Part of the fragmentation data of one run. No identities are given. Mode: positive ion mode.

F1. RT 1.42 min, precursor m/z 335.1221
HIGH: 335.1211
MID: 275.0998
LOW: 53.9659 / 211.2053 / 224.8059

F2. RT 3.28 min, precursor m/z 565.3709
HIGH: 565.3748
MID: 70.0659 / 86.0972 / 126.0916 / 137.8235 / 180.1021
LOW: 58.9633 / 72.0814 / 83.0861 / 123.1425 / 359.2465

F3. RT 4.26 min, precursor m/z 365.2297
HIGH: 365.2298
MID: 159.1169 / 305.2063
LOW: 55.0550 / 91.0547 / 126.0532 / 262.2135 / 307.2729

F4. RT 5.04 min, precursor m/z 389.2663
HIGH: 389.2682
MID: 72.0815 / 371.2577
LOW: 67.0549 / 92.9577

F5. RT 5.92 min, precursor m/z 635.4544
HIGH: 337.2047 / 355.2154
MID: 373.2259 / 635.4556

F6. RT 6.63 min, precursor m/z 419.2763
HIGH: 419.2753
MID: 83.0860 / 125.0211 / 359.2569 / 378.2720
LOW: 55.0549 / 67.0552 / 69.0708 / 74.8838 / 95.0860 / 114.8641 / 152.0780

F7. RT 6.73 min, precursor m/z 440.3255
HIGH: 440.3244
MID: 81.0703 / 95.0861 / 109.1017 / 158.0337
LOW: 89.0762 / 93.0702 / 107.0855 / 121.1009 / 121.9833 / 123.1165 / 157.8119 / 305.2803 / 406.1617

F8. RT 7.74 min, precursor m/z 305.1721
HIGH: 305.1734
MID: 245.1510
LOW: 54.9546 / 78.0225 / 80.0501 / 90.1277 / 91.9182

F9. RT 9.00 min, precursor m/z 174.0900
HIGH: 174.0901
MID: 92.0374 / 133.0635
LOW: 147.0793

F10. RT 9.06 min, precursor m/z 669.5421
HIGH: 669.5412
MID: 95.0859 / 109.1014 / 121.1016 / 309.2060
LOW: 64.0926 / 66.0537 / 67.0547 / 81.0707 / 130.8362 / 303.9762

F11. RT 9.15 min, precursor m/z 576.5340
HIGH: 576.5325
MID: 309.1938
LOW: 51.0456 / 99.0943

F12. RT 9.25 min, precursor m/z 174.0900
HIGH: 174.0899
MID: 92.0374 / 133.0635
LOW: 75.9313 / 84.9383

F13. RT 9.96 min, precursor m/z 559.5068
HIGH: 559.5062
MID: 309.2110 / 321.2402
LOW: 54.2273 / 67.4186 / 77.2997 / 117.3208 / 145.3624

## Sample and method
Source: Homo sapiens
MS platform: Q Exactive
Extract: methanol-water (1:1)
Time: visit T1
Method: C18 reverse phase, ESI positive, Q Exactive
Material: feces
Treatment: anti-inflammatory diet
Clinical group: rheumatoid arthritis
Data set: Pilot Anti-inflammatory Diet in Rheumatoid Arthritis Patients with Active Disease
